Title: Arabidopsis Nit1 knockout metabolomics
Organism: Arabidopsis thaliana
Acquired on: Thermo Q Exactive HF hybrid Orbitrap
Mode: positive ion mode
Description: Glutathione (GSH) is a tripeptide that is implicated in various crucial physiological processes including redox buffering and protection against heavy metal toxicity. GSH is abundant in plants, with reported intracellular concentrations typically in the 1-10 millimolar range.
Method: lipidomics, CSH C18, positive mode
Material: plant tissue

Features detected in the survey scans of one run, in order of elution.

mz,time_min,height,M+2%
930.616,4.40,1.3e6,-
944.630,4.40,1.0e6,-
182.631,4.40,8.1e5,-
702.504,4.40,7.3e5,-
949.588,4.40,7.0e5,-
182.637,4.40,5.2e5,-
280.163,4.41,4.9e6,-
935.572,4.41,1.4e6,-
131.163,4.41,1.3e6,-
300.145,4.41,9.2e5,-
242.121,4.41,5.5e5,-
214.102,4.42,1.2e6,-
883.531,4.42,4.3e5,-
785.518,4.43,1.7e6,-
601.520,4.43,1.7e6,5
905.580,4.43,1.6e6,16
214.080,4.43,1.4e6,-
911.572,4.43,1.1e6,-
771.503,4.43,7.6e5,-
861.550,4.43,6.5e5,-
728.524,4.43,5.8e5,-
258.098,4.43,5.4e5,-
716.230,4.43,4.3e5,49
199.189,4.44,1.8e6,-
782.497,4.44,1.7e6,13
878.576,4.44,1.5e6,13
769.490,4.44,6.8e5,-
350.255,4.44,6.3e5,-
436.343,4.44,6.2e5,-
478.390,4.44,6.0e5,-
671.466,4.44,5.2e5,-
425.801,4.44,4.9e5,-
228.105,4.44,4.7e5,-
600.507,4.44,4.7e5,-
961.586,4.44,4.4e5,-
851.599,4.44,4.3e5,-
324.217,4.44,2.3e6,-
236.168,4.44,1.6e6,-
366.264,4.44,8.8e5,-
722.474,4.44,4.8e5,-
404.778,4.45,4.4e6,-
808.549,4.45,3.8e6,15
197.173,4.45,3.1e6,-
563.468,4.45,7.8e5,-
719.464,4.45,6.7e5,-
693.447,4.45,5.9e5,-
759.504,4.45,5.4e5,-
301.141,4.46,1.4e6,-
156.113,4.46,7.5e5,-
770.580,4.46,6.7e5,-
767.508,4.46,6.3e5,-
762.554,4.47,2.7e6,-
561.488,4.47,8.5e5,-
750.530,4.47,8.3e5,-
867.528,4.47,5.0e5,-
862.572,4.48,3.8e6,20
531.408,4.48,2.3e6,-
160.076,4.48,5.7e5,-
697.481,4.48,5.4e5,-
187.058,4.48,5.3e5,-
395.331,4.49,1.0e6,-
714.552,4.49,9.3e5,13
200.074,4.49,6.7e5,-
281.165,4.49,5.9e5,-
630.510,4.49,4.8e5,-
872.602,4.50,4.9e6,14
726.508,4.50,3.8e6,15
214.078,4.50,1.4e6,-
906.617,4.50,1.0e6,28
788.547,4.50,6.1e5,-
214.074,4.50,5.4e5,-
424.794,4.51,2.0e6,-
881.523,4.51,1.4e6,-
970.648,4.51,1.0e6,-
191.133,4.51,9.0e5,-
698.501,4.51,6.4e5,-
191.138,4.51,6.1e5,-
791.555,4.51,5.3e5,-
143.877,4.51,5.0e5,-
834.622,4.51,4.9e5,-
903.491,4.51,4.7e5,25
591.499,4.52,1.1e6,-
143.873,4.52,8.2e5,-
397.347,4.52,3.5e6,-
786.504,4.52,2.5e6,11
392.288,4.52,1.6e6,-
812.581,4.52,1.3e6,-
734.580,4.52,1.0e6,-
716.517,4.52,8.2e5,-
806.577,4.52,8.2e5,-
444.420,4.52,7.5e5,-
447.347,4.52,7.4e5,-
406.794,4.52,6.3e5,-
247.167,4.52,4.6e5,-
376.343,4.52,4.4e5,-
878.577,4.53,3.9e6,15
784.555,4.53,2.9e6,-
417.337,4.53,2.7e6,-
861.550,4.53,2.0e6,-
150.027,4.53,1.8e6,-
599.504,4.53,1.2e6,-
909.500,4.53,1.0e6,35
434.363,4.53,8.2e5,-
159.011,4.53,5.8e5,-
806.534,4.53,5.5e5,-
209.081,4.53,4.6e5,-
883.530,4.53,4.5e5,-
445.368,4.53,4.2e5,-
796.595,4.54,2.5e6,-
429.374,4.54,6.5e5,-
774.564,4.54,7.6e5,-
159.031,4.54,7.3e5,-
141.001,4.55,3.9e6,-
718.539,4.55,1.8e6,-
216.095,4.55,9.2e5,-
236.074,4.55,7.7e5,-
385.347,4.55,6.3e5,-
160.023,4.55,5.3e5,-
571.472,4.56,3.8e6,-
309.243,4.56,2.4e6,-
563.468,4.56,2.0e6,-
192.388,4.56,9.0e5,-
751.536,4.56,8.5e5,-
810.573,4.56,5.3e5,-
403.771,4.56,5.1e5,-
337.274,4.56,3.3e6,-
192.137,4.56,1.9e6,-
756.948,4.56,1.2e6,-
192.142,4.56,1.2e6,-
192.393,4.56,7.4e5,-
125.000,4.57,1.5e6,-
189.642,4.57,1.4e6,-
311.258,4.57,1.4e6,-
756.174,4.57,1.3e6,-
184.074,4.59,4.5e6,-
313.274,4.60,4.9e6,-
573.488,4.60,3.8e6,-
776.588,4.60,1.8e6,-
304.210,4.60,1.7e6,-
233.154,4.61,2.4e6,-
788.622,4.61,1.7e6,-
233.161,4.61,1.3e6,-
233.405,4.61,1.2e6,-
786.530,4.62,3.0e6,-
782.176,4.62,1.4e6,-
589.520,4.63,9.6e5,-
782.680,4.64,4.7e6,-
937.587,4.64,3.8e6,-
750.564,4.64,2.2e6,-
891.564,4.64,1.8e6,-
787.582,4.64,1.3e6,-
216.096,4.64,1.2e6,-
570.510,4.64,3.2e6,-
826.595,4.64,2.4e6,-
963.603,4.64,2.0e6,-
618.515,4.64,1.7e6,-
807.535,4.64,1.3e6,-
413.802,4.64,1.3e6,-
806.532,4.65,1.4e6,-
781.559,4.65,8.9e5,-
198.647,4.66,3.9e6,-
198.892,4.66,3.1e6,-
777.553,4.66,2.4e6,-
198.898,4.66,2.3e6,-
815.506,4.66,7.4e5,-
153.872,4.66,7.1e5,-
632.526,4.66,7.0e5,-
137.369,4.67,1.1e6,-
137.373,4.67,6.9e5,-
184.629,4.67,6.9e5,-
821.589,4.68,2.7e6,-
743.485,4.68,1.5e6,-
186.135,4.68,1.4e6,-
601.520,4.68,9.6e5,-
892.567,4.68,7.8e5,-
919.559,4.68,8.8e5,-
186.140,4.68,8.6e5,-
350.255,4.68,8.4e5,-
179.139,4.68,7.5e5,-
791.562,4.68,5.8e5,-
425.802,4.69,7.1e5,-
160.023,4.69,5.4e5,-
566.479,4.69,5.1e5,-
179.143,4.69,4.6e5,-
186.386,4.69,4.4e5,-
601.426,4.70,5.0e5,-
324.217,4.70,8.9e5,-
159.030,4.70,7.6e5,-
150.027,4.71,1.5e6,-
232.120,4.71,1.4e6,-
233.112,4.71,5.2e5,-
736.490,4.71,1.7e6,-
769.501,4.71,1.0e6,-
681.473,4.71,8.0e5,-
573.487,4.72,3.2e6,-
864.619,4.72,7.8e5,-
874.641,4.72,7.4e5,-
865.623,4.72,7.2e5,-
920.631,4.72,6.6e5,-
801.611,4.72,4.7e5,-
944.647,4.72,4.2e5,-
178.624,4.73,4.7e6,-
178.629,4.73,3.1e6,-
178.874,4.73,2.0e6,-
178.879,4.73,1.3e6,-
202.143,4.73,7.9e5,-
191.133,4.73,7.0e5,-
143.873,4.73,6.3e5,-
304.214,4.73,6.2e5,-
714.853,4.73,4.7e5,-
202.394,4.73,4.3e5,-
216.095,4.74,9.6e5,-
236.074,4.74,8.9e5,-
592.495,4.74,5.6e5,-
185.133,4.75,4.0e6,-
754.539,4.75,3.4e6,-
185.378,4.75,3.0e6,-
854.576,4.75,2.9e6,-
599.503,4.75,2.8e6,-
706.539,4.75,2.4e6,-
837.549,4.75,2.2e6,-
578.523,4.75,2.2e6,-
185.383,4.75,1.8e6,-
214.078,4.75,1.2e6,-
860.603,4.75,1.1e6,-
827.630,4.75,7.3e5,-
740.159,4.75,6.2e5,-
643.528,4.75,5.4e5,-
798.564,4.75,5.0e5,-
886.617,4.75,4.3e5,-
569.436,4.76,3.7e6,9
989.619,4.78,1.2e6,-
705.527,4.78,5.3e5,-
861.606,4.78,4.2e5,-
641.515,4.78,2.0e6,-
478.390,4.78,7.6e5,-
762.505,4.79,3.4e6,-
461.363,4.79,1.7e6,-
156.113,4.79,7.8e5,-
903.564,4.80,1.8e6,20
923.516,4.80,1.6e6,40
760.595,4.80,1.2e6,18
242.121,4.80,5.7e5,-
937.588,4.80,5.4e5,-
236.168,4.81,1.8e6,-
909.539,4.81,1.3e6,44
799.534,4.81,1.2e6,-
187.062,4.81,8.3e5,-
769.487,4.81,6.1e5,-
887.568,4.81,5.0e5,-
690.508,4.81,4.6e6,10
787.534,4.81,3.5e6,14
324.217,4.81,2.1e6,-
773.518,4.81,1.2e6,-
366.264,4.81,9.5e5,-
395.368,4.81,7.3e5,-
258.098,4.81,4.7e5,-
797.519,4.81,4.5e5,-
141.001,4.82,4.0e6,-
722.556,4.82,1.8e6,-
217.089,4.82,9.7e5,-
880.593,4.82,8.7e5,-
695.464,4.82,5.7e5,-
824.580,4.82,5.2e5,-
604.539,4.82,4.6e5,-
864.589,4.83,1.4e6,-
301.141,4.83,1.4e6,-
724.490,4.83,1.0e6,-
436.343,4.83,5.2e5,-
700.574,4.83,3.6e6,12
754.537,4.83,2.7e6,-
300.145,4.83,9.5e5,-
247.167,4.83,5.1e5,-
761.518,4.83,4.4e5,-
883.539,4.84,1.6e6,-
749.517,4.84,9.7e5,11
183.135,4.84,9.6e5,-
183.141,4.84,6.6e5,-
183.386,4.84,4.3e5,-
216.095,4.85,9.5e5,-
200.074,4.85,6.7e5,-
214.074,4.85,5.3e5,-
171.149,4.85,4.9e5,-
214.102,4.86,1.3e6,-
214.080,4.86,1.1e6,-
219.048,4.86,7.4e5,-
792.554,4.86,2.0e6,-
913.587,4.86,1.3e6,23
192.639,4.86,7.6e5,-
465.392,4.86,7.0e5,-
443.410,4.86,5.9e5,-
192.645,4.86,5.2e5,-
767.483,4.86,4.3e5,-
944.647,4.86,4.2e5,-
766.538,4.87,4.7e6,9
613.267,4.87,2.7e6,8
891.564,4.87,2.3e6,20
908.632,4.87,1.3e6,21
919.559,4.87,9.3e5,-
748.612,4.87,6.8e5,-
946.647,4.88,4.4e6,19
951.602,4.88,3.8e6,19
425.802,4.88,2.4e6,-
416.365,4.89,5.4e5,-
554.515,4.89,3.8e6,8
863.565,4.89,2.4e6,21
604.495,4.89,2.0e6,-
869.544,4.89,1.0e6,37
187.058,4.89,5.0e5,-
885.549,4.90,8.8e5,-
718.539,4.91,6.1e5,-
429.373,4.91,5.0e5,-
786.573,4.91,2.0e6,16
765.619,4.91,7.1e5,-
764.532,4.91,6.6e5,-
901.549,4.91,6.1e5,-
816.651,4.91,5.7e5,-
188.055,4.91,5.7e5,-
228.105,4.91,5.6e5,-
392.779,4.91,5.0e5,-
794.591,4.92,2.3e6,-
404.778,4.92,1.9e6,-
747.608,4.92,1.4e6,-
784.548,4.92,6.7e5,-
144.377,4.92,6.6e5,-
281.165,4.92,6.1e5,-
191.636,4.92,5.7e5,-
836.637,4.92,4.4e5,-
808.594,4.93,3.5e6,21
728.524,4.93,2.2e6,16
808.549,4.93,1.8e6,18
972.663,4.93,5.7e5,-
144.381,4.93,4.2e5,-
744.563,4.94,4.3e6,10
903.564,4.94,1.3e6,-
752.546,4.94,1.3e6,-
572.526,4.94,9.6e5,-
740.522,4.94,6.8e5,-
775.534,4.94,5.8e5,-
769.567,4.94,1.5e6,-
563.504,4.94,1.2e6,-
758.935,4.96,1.7e6,-
184.073,4.96,4.8e6,-
190.140,4.96,3.3e6,-
776.353,4.96,2.0e6,-
758.211,4.96,2.0e6,-
741.393,4.96,2.0e6,-
759.954,4.96,1.4e6,-
304.208,4.97,1.3e6,-
759.209,4.97,4.9e5,-
752.860,4.99,1.3e6,-
125.000,4.99,9.9e5,-
304.214,4.99,1.3e6,-
311.258,5.00,2.1e6,-
338.277,5.00,2.0e6,-
233.664,5.00,6.1e5,-
309.243,5.01,1.7e6,-
593.510,5.01,1.7e6,-
233.658,5.01,1.1e6,-
233.909,5.01,4.3e5,-
718.591,5.01,2.9e6,19
782.568,5.01,2.1e6,-
887.496,5.02,1.8e6,-
339.290,5.02,1.8e6,-
573.488,5.03,3.3e6,-
404.778,5.03,9.3e5,-
196.394,5.03,4.8e6,-
808.546,5.03,4.0e6,18
900.633,5.03,8.4e5,-
192.647,5.03,8.4e5,-
783.573,5.03,7.4e5,-
795.576,5.03,6.3e5,-
192.897,5.03,4.7e5,-
335.258,5.04,3.4e6,-
960.662,5.04,3.3e6,-
196.399,5.04,3.1e6,-
785.503,5.04,3.1e6,-
923.519,5.04,1.5e6,-
192.641,5.04,1.3e6,-
720.555,5.04,1.2e6,-
383.368,5.04,1.1e6,-
753.552,5.04,9.8e5,-
192.892,5.04,6.3e5,-
754.539,5.06,1.3e6,-
825.749,5.06,4.4e5,-
187.062,5.08,7.7e5,-
962.670,5.08,6.8e5,-
242.121,5.08,5.2e5,-
925.533,5.08,3.8e6,39
909.539,5.08,2.6e6,36
792.576,5.08,2.4e6,16
603.535,5.08,2.4e6,-
599.504,5.08,2.2e6,9
903.564,5.08,1.2e6,-
615.246,5.08,1.1e6,-
199.145,5.08,1.1e6,-
965.619,5.08,1.1e6,-
301.141,5.08,9.8e5,-
780.552,5.08,8.6e5,-
199.151,5.08,6.6e5,-
